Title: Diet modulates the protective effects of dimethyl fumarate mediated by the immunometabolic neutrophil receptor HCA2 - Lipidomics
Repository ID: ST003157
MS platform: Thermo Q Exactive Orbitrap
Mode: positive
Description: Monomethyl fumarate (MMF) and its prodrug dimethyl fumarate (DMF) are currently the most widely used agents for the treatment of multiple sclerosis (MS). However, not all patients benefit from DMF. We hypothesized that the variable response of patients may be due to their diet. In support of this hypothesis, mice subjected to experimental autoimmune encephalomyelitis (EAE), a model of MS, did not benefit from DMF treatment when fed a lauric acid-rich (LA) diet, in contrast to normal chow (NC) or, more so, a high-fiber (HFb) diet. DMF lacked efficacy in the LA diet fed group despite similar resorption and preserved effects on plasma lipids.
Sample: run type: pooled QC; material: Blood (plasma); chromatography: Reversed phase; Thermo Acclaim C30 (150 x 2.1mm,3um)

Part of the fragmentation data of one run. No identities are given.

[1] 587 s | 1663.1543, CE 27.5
146.9823 : 999
184.0729 : 246
570.5509 : 369
571.5566 : 155
592.5315 : 842
593.5361 : 417
716.5215 : 597
717.5283 : 260
775.6006 : 652
776.6044 : 297

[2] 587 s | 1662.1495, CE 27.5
144.6171 : 76
146.9824 : 819
184.0738 : 229
186.0503 : 78
217.8500 : 65
570.5499 : 384
592.5307 : 999
716.5256 : 513
775.6013 : 559
1413.5928 : 130

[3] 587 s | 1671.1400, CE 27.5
125.0002 : 30
146.9820 : 36
184.0739 : 999
212.2510 : 25
240.4682 : 25
299.3275 : 31
592.5321 : 49
1002.7956 : 39

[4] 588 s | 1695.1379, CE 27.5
146.9819 : 137
184.0740 : 999
231.0006 : 54
310.9676 : 59
623.4998 : 121
624.5133 : 107
667.6080 : 77
747.5040 : 86
806.5709 : 100
949.0677 : 74

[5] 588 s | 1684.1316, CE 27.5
146.9822 : 882
174.1273 : 158
184.0737 : 335
297.4987 : 154
570.5532 : 317
592.5319 : 999
623.5026 : 240
716.5295 : 741
775.6037 : 457
1444.8733 : 243

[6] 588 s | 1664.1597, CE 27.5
146.9822 : 999
184.0730 : 263
592.5324 : 653
593.5410 : 502
647.5061 : 348
673.5207 : 418
716.5275 : 378
717.5279 : 302
775.5983 : 476
776.6054 : 265

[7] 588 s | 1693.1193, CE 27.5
146.9818 : 572
184.0734 : 330
507.5450 : 282
601.5247 : 344
623.5028 : 999
747.4936 : 494
794.1734 : 205
806.5757 : 394
830.5876 : 232
1164.3228 : 218

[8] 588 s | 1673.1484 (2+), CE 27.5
302.6343 : 576
435.4172 : 728
595.3839 : 675
644.2250 : 627
749.6248 : 814
775.5898 : 789
895.5606 : 744
1711.5424 : 790
1716.7806 : 790
2205.9202 : 999

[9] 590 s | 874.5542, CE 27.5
86.0966 : 393
91.9490 : 107
91.9552 : 48
146.9823 : 876
601.5218 : 256
623.5032 : 999
747.4944 : 351
759.0646 : 40
806.5795 : 194
851.8663 : 42

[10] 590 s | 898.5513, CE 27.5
86.0967 : 288
91.9496 : 184
91.9558 : 92
146.9820 : 427
313.0678 : 74
625.5164 : 94
647.5021 : 999
702.8080 : 69
771.4989 : 418
830.5681 : 107

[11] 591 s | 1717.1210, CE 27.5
146.9817 : 860
167.4773 : 279
341.0381 : 387
371.4135 : 373
372.4300 : 388
549.1012 : 396
647.4999 : 999
664.5786 : 406
783.0573 : 413
859.8743 : 441

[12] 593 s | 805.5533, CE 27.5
61.0325 : 146
84.9311 : 159
86.0967 : 547
91.9511 : 607
146.9821 : 999
184.0739 : 936
185.0780 : 160
556.6411 : 189
621.4940 : 202
622.4885 : 920

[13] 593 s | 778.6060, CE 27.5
86.0968 : 272
87.0998 : 166
91.9532 : 558
146.9821 : 999
184.0740 : 312
745.7726 : 150

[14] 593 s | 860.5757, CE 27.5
86.0971 : 153
89.9137 : 62
91.9536 : 222
146.9828 : 261
152.1071 : 62
184.0740 : 999
592.5300 : 246
716.5295 : 97

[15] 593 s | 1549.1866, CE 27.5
129.8653 : 86
142.6019 : 117
146.9823 : 182
149.5336 : 98
184.0735 : 999
208.2563 : 153
253.2485 : 137
560.7327 : 161

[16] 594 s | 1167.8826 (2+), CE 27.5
199.2687 : 317
312.5044 : 361
592.5342 : 842
623.5033 : 875
716.5310 : 686
723.9568 : 494
775.5986 : 999
776.5912 : 548
806.5587 : 517
1570.0745 : 562

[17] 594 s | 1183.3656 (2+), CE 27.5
325.5972 : 550
455.5603 : 535
592.5325 : 999
623.5048 : 673
747.5035 : 963
800.8972 : 555
823.9634 : 526
1596.8704 : 605
1824.2819 : 582
2208.0181 : 646

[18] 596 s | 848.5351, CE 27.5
86.0966 : 619
91.9494 : 352
91.9552 : 245
146.9823 : 933
162.9558 : 362
184.0740 : 250
575.5012 : 423
597.4893 : 999
721.4784 : 455
780.5534 : 390

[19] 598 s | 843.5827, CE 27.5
86.0968 : 312
91.9501 : 135
91.9555 : 52
146.9823 : 999
184.0736 : 113
474.2936 : 67
570.5496 : 253
592.5305 : 560
716.5228 : 326
775.6009 : 252

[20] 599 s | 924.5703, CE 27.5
86.0967 : 220
91.9486 : 570
91.9547 : 402
140.9662 : 202
146.9818 : 412
222.8014 : 202
516.3439 : 208
673.5192 : 999
783.7444 : 221
797.5085 : 262

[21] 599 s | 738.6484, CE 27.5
59.9414 : 45
74.0969 : 140
75.1003 : 52
83.1113 : 51
91.9492 : 173
112.8512 : 59
184.0739 : 999
208.2144 : 62
416.9273 : 60
638.2714 : 69

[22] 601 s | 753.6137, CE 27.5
86.0967 : 31
125.0004 : 11
184.0741 : 999

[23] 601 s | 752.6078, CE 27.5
86.0967 : 38
91.9515 : 15
125.0003 : 12
184.0740 : 999

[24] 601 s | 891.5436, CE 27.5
72.0278 : 236
86.0967 : 290
91.9505 : 999
96.0151 : 214
110.1304 : 224
146.9823 : 439
447.4619 : 246
618.3861 : 278
623.5007 : 457
755.5256 : 907

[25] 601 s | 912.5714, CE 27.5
72.0746 : 227
86.0971 : 245
91.0219 : 211
91.9507 : 999
91.9560 : 231
146.9830 : 377
291.7811 : 241
897.9205 : 282

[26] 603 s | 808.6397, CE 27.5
60.0811 : 10
86.0967 : 45
125.0004 : 14
184.0740 : 999
185.0778 : 22

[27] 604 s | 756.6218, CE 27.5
91.9518 : 106
125.0007 : 18
144.1021 : 17
170.9389 : 16
184.0740 : 999
185.0774 : 303
186.0785 : 242
422.5065 : 16
551.4417 : 18
655.4250 : 20

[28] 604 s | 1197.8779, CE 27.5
91.9481 : 84
91.9537 : 111
186.8831 : 38
205.2346 : 41
327.9918 : 44
685.4371 : 999
954.4652 : 42

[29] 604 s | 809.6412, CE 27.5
86.0967 : 43
91.9536 : 12
125.0001 : 15
184.0740 : 999
185.0776 : 131

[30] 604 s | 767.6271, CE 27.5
60.0813 : 11
71.0856 : 12
81.0703 : 14
86.0968 : 38
91.9492 : 22
95.0863 : 14
125.0005 : 17
184.0740 : 999
185.0775 : 83
626.5247 : 61

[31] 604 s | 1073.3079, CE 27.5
84.9863 : 153
91.9521 : 999
114.1519 : 164
124.0116 : 181
359.0294 : 242
386.9813 : 180
580.4174 : 191
631.9930 : 186
740.0222 : 232
855.4124 : 204

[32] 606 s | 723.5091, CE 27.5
55.0290 : 59
57.0700 : 21
59.0609 : 20
60.0561 : 45
383.1422 : 19
439.2043 : 169
495.2677 : 999
551.3305 : 762
607.3932 : 334
663.4557 : 58

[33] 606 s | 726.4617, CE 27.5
497.2760 : 16
498.2766 : 15
553.3372 : 16
554.3398 : 18
685.4382 : 999
726.4675 : 32

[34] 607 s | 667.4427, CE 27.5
55.0294 : 51
57.0704 : 24
383.1409 : 40
439.2048 : 248
495.2677 : 999
498.2761 : 41
499.2823 : 32
551.3306 : 406
555.3364 : 27
607.3923 : 52

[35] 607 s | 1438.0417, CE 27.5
107.0620 : 260
146.9829 : 999
294.7515 : 272
298.1176 : 315
334.7429 : 290
592.5305 : 835
665.6946 : 424
741.0119 : 339
775.5952 : 710

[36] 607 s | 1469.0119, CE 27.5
146.9822 : 723
181.2158 : 313
184.0746 : 412
623.5024 : 999
747.4897 : 543

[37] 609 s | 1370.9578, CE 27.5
176.1295 : 14
187.2101 : 13
439.2040 : 71
495.2671 : 630
551.3303 : 999
551.4031 : 13
607.3928 : 991
663.4556 : 467
790.0662 : 17
1180.9655 : 19

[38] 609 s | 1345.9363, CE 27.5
495.2651 : 337
496.2702 : 556
497.2739 : 513
551.3329 : 386
552.3320 : 999
553.3384 : 544
607.3936 : 377
608.3958 : 729
609.3976 : 588
665.4652 : 330

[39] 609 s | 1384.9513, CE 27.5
176.0774 : 800
301.8167 : 756
388.9662 : 760
1267.3879 : 999

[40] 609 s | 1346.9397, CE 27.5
496.2696 : 137
497.2785 : 122
551.3237 : 113
552.3318 : 137
553.3340 : 160
554.3400 : 148
608.3933 : 191
609.3981 : 183
685.4370 : 999
1339.5375 : 113

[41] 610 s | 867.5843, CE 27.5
91.9474 : 664
91.9536 : 999
112.1298 : 328
350.9102 : 342
503.0645 : 369
782.2510 : 340

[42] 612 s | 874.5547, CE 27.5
86.0968 : 285
91.9480 : 86
91.9541 : 174
146.9822 : 798
601.5169 : 147
623.5023 : 999
747.5002 : 312
766.5708 : 84
806.5648 : 223
848.2877 : 81

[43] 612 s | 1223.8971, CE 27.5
91.9484 : 260
91.9542 : 270
221.0634 : 108
685.4385 : 999
904.5763 : 145
1001.2069 : 128
1095.1537 : 140
1104.4990 : 128
1201.9093 : 151

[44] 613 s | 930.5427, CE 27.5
86.0969 : 577
91.9497 : 694
134.8275 : 314
146.9829 : 924
153.9021 : 300
341.8006 : 292
605.3757 : 339
611.4973 : 999
620.4419 : 332
794.5703 : 388

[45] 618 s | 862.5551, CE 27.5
86.0966 : 331
91.9513 : 260
146.9823 : 999
184.0739 : 654
185.0774 : 118
206.9183 : 68
589.5204 : 266
611.5026 : 769
735.4946 : 268
794.5621 : 237

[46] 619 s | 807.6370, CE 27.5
86.0967 : 448
146.9823 : 999
147.9856 : 64
184.0740 : 552
313.2744 : 107
314.2775 : 62
602.5245 : 133
623.5031 : 152
624.5065 : 982
748.4986 : 141

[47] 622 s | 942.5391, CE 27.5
86.0966 : 456
91.9478 : 307
91.9542 : 556
146.9822 : 710
232.0532 : 134
256.7787 : 150
623.5027 : 999
674.5200 : 362
747.4966 : 364
806.5578 : 227

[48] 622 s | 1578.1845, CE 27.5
146.6021 : 39
146.9820 : 71
155.1411 : 43
164.4744 : 52
184.0740 : 999
381.9602 : 68
581.6459 : 87
623.5035 : 97
747.4976 : 105
1417.3583 : 102

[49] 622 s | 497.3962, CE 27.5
91.9477 : 303
91.9542 : 470
342.9250 : 95
497.3997 : 999

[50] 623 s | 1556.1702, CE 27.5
149.1547 : 66
184.0740 : 999
209.3498 : 85
230.6815 : 68
290.3145 : 75
309.6258 : 87
437.3174 : 110
649.5187 : 102
860.4988 : 113
1124.7627 : 129

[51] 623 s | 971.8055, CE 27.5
91.9528 : 628
122.9617 : 150
133.0858 : 137
160.0530 : 139
224.8166 : 135
245.7572 : 127
288.9203 : 135
365.2257 : 127
497.3990 : 999
542.0296 : 169

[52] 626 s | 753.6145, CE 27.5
86.0967 : 52
91.9516 : 11
125.0002 : 13
146.9821 : 22
184.0740 : 999
570.5236 : 71
694.5157 : 21

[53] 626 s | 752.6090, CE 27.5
86.0968 : 46
91.9540 : 62
184.0740 : 999
240.9880 : 20
455.1423 : 22
635.7758 : 22

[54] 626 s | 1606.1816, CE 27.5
114.6542 : 41
146.9816 : 49
149.5276 : 55
184.0742 : 999
236.2992 : 57
283.3212 : 67
581.8500 : 87
673.5254 : 87
882.1842 : 92
1442.9446 : 113

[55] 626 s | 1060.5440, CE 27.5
86.0970 : 202
91.9514 : 485
133.0240 : 107
146.9823 : 331
416.0817 : 112
673.5217 : 999
743.8969 : 114
780.4837 : 119
797.5038 : 432
856.5759 : 393

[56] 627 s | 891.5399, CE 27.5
81.0201 : 182
86.0965 : 305
91.9515 : 999
106.1205 : 179
109.9568 : 204
236.0006 : 214
358.9984 : 225
601.5248 : 243
623.5025 : 439
723.1146 : 250

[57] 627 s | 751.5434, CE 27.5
91.9508 : 999
105.0709 : 212
225.0182 : 190
313.9550 : 222
348.2509 : 252
653.2889 : 211

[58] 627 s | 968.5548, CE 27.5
86.0968 : 258
91.9512 : 999
146.9825 : 477
251.1800 : 198
335.2890 : 190
566.4196 : 236
649.5123 : 511
673.5125 : 313
830.2499 : 253

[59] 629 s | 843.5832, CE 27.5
86.0966 : 273
91.9503 : 848
146.9820 : 999
439.7348 : 210
497.4850 : 249
592.5389 : 226
613.8853 : 226
642.6440 : 234
660.5325 : 245
716.5162 : 276

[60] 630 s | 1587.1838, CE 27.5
146.9818 : 232
184.0741 : 999
570.5242 : 603
673.5188 : 275
694.5226 : 391
789.2089 : 151
854.9457 : 148
870.9715 : 154
1119.3958 : 148
1521.4969 : 182
